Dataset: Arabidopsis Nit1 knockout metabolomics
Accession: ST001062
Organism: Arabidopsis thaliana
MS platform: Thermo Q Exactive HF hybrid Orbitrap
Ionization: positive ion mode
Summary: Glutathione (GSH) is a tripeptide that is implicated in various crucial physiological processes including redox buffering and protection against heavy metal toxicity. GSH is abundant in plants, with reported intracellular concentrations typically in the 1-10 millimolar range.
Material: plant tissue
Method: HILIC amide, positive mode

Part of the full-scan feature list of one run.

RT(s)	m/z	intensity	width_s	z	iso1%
187	102.1027	1.2e6	2	-	-
188	216.1235	4.2e6	3	1	9
188	199.0604	1.3e6	5	-	-
188	369.1186	7.8e6	5	1	18
188	95.0857	4.8e6	4	1	9
188	310.1501	4.2e6	5	1	12
188	149.0963	3.6e6	4	1	15
188	120.0844	3.6e6	2	-	-
188	198.0877	3.0e6	11	1	14
188	161.1327	2.9e6	4	-	-
188	381.1145	2.3e6	5	1	15
188	756.5544	2.2e6	12	1	53
188	223.1332	2.2e6	12	-	-
188	373.1286	2.0e6	5	-	-
188	780.5542	2.0e6	5	1	34
188	165.1276	1.9e6	4	-	-
188	268.2639	1.8e6	3	-	-
188	432.2599	1.8e6	4	-	-
188	284.1134	1.6e6	4	-	-
188	193.0863	1.6e6	4	-	-
188	119.0857	1.6e6	4	-	-
188	242.0873	1.6e6	12	-	-
188	346.0774	1.5e6	5	-	-
188	369.1914	1.4e6	4	-	-
188	442.1716	1.4e6	3	-	-
188	166.0700	1.4e6	11	-	-
188	163.0756	1.4e6	3	-	-
188	758.5689	1.3e6	5	-	-
188	74.0966	1.3e6	2	-	-
188	92.0370	1.3e6	8	-	-
188	197.1176	1.3e6	3	-	-
188	179.1433	1.2e6	4	-	-
188	296.1709	1.2e6	5	-	-
188	426.1763	1.0e6	5	-	-
188	293.1235	1.0e6	4	-	-
189	286.2745	8.0e6	3	1	21
189	86.0966	6.2e6	3	1	7
189	180.0869	3.4e6	6	-	-
189	145.0497	1.5e6	8	-	-
189	144.1134	1.5e6	3	-	-
190	85.0762	2.8e6	1	-	-
190	778.5391	1.8e6	5	-	-
190	85.0286	1.8e6	6	-	-
190	127.0391	1.1e6	7	-	-
190	224.0769	1.1e6	10	-	-
190	130.0653	1.0e6	6	-	-
191	158.0272	5.8e6	5	1	6
191	216.0858	5.3e6	24	1	11
191	99.0919	3.3e6	3	-	-
191	141.0006	2.2e6	17	-	-
192	210.0974	1.9e6	5	-	-
192	172.0606	1.1e6	7	-	-
192	175.0604	4.7e6	5	1	10
192	354.0681	4.3e6	9	1	16
192	204.0870	1.1e6	9	-	-
193	88.0758	3.8e6	28	1	7
193	83.0857	4.0e6	3	1	8
193	486.2341	4.5e6	3	1	26
193	486.3068	3.8e6	3	1	27
193	72.0809	3.6e6	3	-	-
193	263.1792	1.2e6	3	-	-
194	115.0868	1.0e6	3	-	-
195	193.0498	5.0e6	5	-	-
195	119.0527	3.2e6	11	1	7
195	83.0605	2.7e6	3	-	-
195	88.0871	2.0e6	2	-	-
195	319.2231	1.7e6	3	1	16
195	302.1239	1.4e6	8	-	-
195	139.0504	1.0e6	12	-	-
195	157.1338	1.0e6	3	-	-
195	355.1029	6.6e6	5	1	17
195	418.2078	3.0e6	8	1	24
195	427.1735	2.1e6	5	1	23
196	133.0319	5.2e6	2	1	8
196	227.1643	6.0e6	8	1	13
196	371.2070	2.4e6	9	-	-
196	173.1327	1.2e6	5	-	-
196	366.2127	1.1e6	5	-	-
196	133.1013	1.1e6	9	-	-
196	191.1433	6.7e6	10	1	14
196	200.0920	4.0e6	6	1	11
196	69.0449	3.5e6	4	-	-
196	389.2183	1.3e6	9	-	-
196	92.0370	1.0e6	6	-	-
196	84.0809	1.0e6	4	-	-
197	100.0758	9.2e6	9	-	-
198	202.1076	7.8e6	7	1	8
198	221.1162	2.2e6	7	-	-
198	90.0550	1.5e6	3	-	-
198	263.0702	1.0e6	7	-	-
199	129.1024	6.0e6	10	-	-
199	305.1500	3.7e6	10	-	-
199	184.0972	2.8e6	5	1	11
199	90.0551	1.6e6	4	-	-
199	225.0882	1.6e6	5	-	-
199	146.1177	1.0e6	2	-	-
199	409.1111	2.5e6	11	1	18
201	432.1870	3.2e6	13	-	-
201	426.0884	2.8e6	9	-	-
201	139.0755	2.2e6	6	-	-
201	150.0585	1.9e6	9	-	-
201	387.1291	8.3e6	12	1	19
201	175.0392	4.3e6	10	1	10
201	86.0602	1.3e6	9	-	-
202	135.1170	4.8e6	10	-	-
202	147.0442	2.6e6	9	-	-
202	123.1170	2.5e6	8	1	12
202	147.1170	2.3e6	13	-	-
202	91.0544	2.2e6	14	-	-
202	119.0493	1.4e6	10	-	-
202	158.1541	1.4e6	3	-	-
204	364.0879	1.7e6	7	1	13
204	386.1212	6.3e6	4	-	-
204	100.0759	6.1e6	2	-	-
204	226.1520	3.6e6	10	-	-
205	104.0707	1.9e6	3	-	-
205	149.0963	7.0e6	3	-	-
205	353.1922	3.4e6	7	1	18
205	282.1555	2.2e6	5	1	13
205	127.0979	1.5e6	2	-	-
205	149.1175	1.2e6	7	-	-
206	328.1970	7.1e6	10	1	14
206	425.1576	6.6e6	10	1	21
206	118.0653	3.8e6	7	-	-
206	174.0763	3.3e6	13	-	-
206	119.0857	2.8e6	3	-	-
206	192.0769	2.7e6	3	1	10
206	174.1127	2.5e6	6	1	6
206	139.0584	2.3e6	7	-	-
206	190.1309	1.8e6	12	-	-
206	151.0755	1.5e6	7	-	-
206	209.1449	1.4e6	7	-	-
206	104.1072	7.9e6	6	-	-
206	445.2550	5.9e6	8	1	24
207	135.1170	8.8e6	6	1	11
207	139.0504	8.3e6	7	1	7
207	149.0963	6.9e6	4	1	11
207	163.1119	6.5e6	7	1	12
207	161.1327	6.0e6	7	-	-
207	123.0806	3.3e6	7	-	-
207	432.2596	3.2e6	11	1	22
207	120.0446	3.0e6	8	1	8
207	119.0857	2.9e6	4	1	12
207	162.0762	2.5e6	6	-	-
207	179.1432	2.5e6	7	1	16
207	113.0598	2.3e6	7	-	-
207	192.0657	2.2e6	7	-	-
207	165.1276	1.8e6	7	1	17
207	163.0425	1.5e6	6	-	-
207	144.0657	1.4e6	7	-	-
207	372.1296	1.3e6	5	-	-
207	121.1013	1.3e6	8	-	-
207	107.0857	1.2e6	8	-	-
207	300.1082	1.0e6	8	-	-
207	94.0653	1.0e6	8	-	-
210	146.0636	8.2e6	24	-	-
210	118.0653	5.0e6	5	1	10
210	144.0446	2.2e6	6	-	-
210	175.1484	1.9e6	8	-	-
210	362.0642	1.8e6	5	-	-
210	193.1590	1.8e6	7	1	14
210	381.1146	1.6e6	11	1	18
210	346.0776	1.2e6	11	-	-
210	324.1082	1.2e6	6	-	-
213	139.9149	6.1e6	9	-	-
213	156.1134	5.8e6	5	-	-
213	241.1437	2.0e6	10	1	15
213	111.0555	1.9e6	25	-	-
213	105.0701	1.7e6	6	-	-
213	538.2293	1.0e6	8	1	35
213	268.1395	4.5e6	14	-	-
213	220.0820	3.8e6	9	1	10
213	598.2504	3.2e6	6	1	32
213	302.1240	1.5e6	12	1	14
213	92.0371	1.2e6	3	-	-
213	127.0868	1.1e6	3	-	-
213	343.1181	1.0e6	11	1	24
214	146.0636	8.9e6	5	-	-
214	84.0446	2.9e6	21	-	-
214	156.1134	6.2e6	1	-	-
214	95.0857	2.8e6	5	-	-
214	373.1288	1.2e6	11	1	21
214	100.0759	6.9e6	7	-	-
217	205.0499	3.0e6	7	1	13
217	193.0863	1.0e6	7	-	-
217	159.0443	7.6e6	7	-	-
217	227.1029	1.3e6	8	1	10
217	200.0921	4.8e6	9	1	11
217	227.1645	3.8e6	18	-	-
217	196.0642	3.5e6	56	-	-
217	84.0446	2.6e6	4	-	-
218	154.0501	1.4e6	16	-	-
218	202.1805	1.3e6	4	1	11
220	156.1134	8.7e6	6	-	-
220	291.1820	1.1e6	3	-	-
221	232.0278	8.9e6	6	1	9
221	90.0551	1.6e6	3	-	-
221	186.0223	1.2e6	7	-	-
221	84.0446	2.9e6	6	-	-
221	134.0813	1.7e6	4	-	-
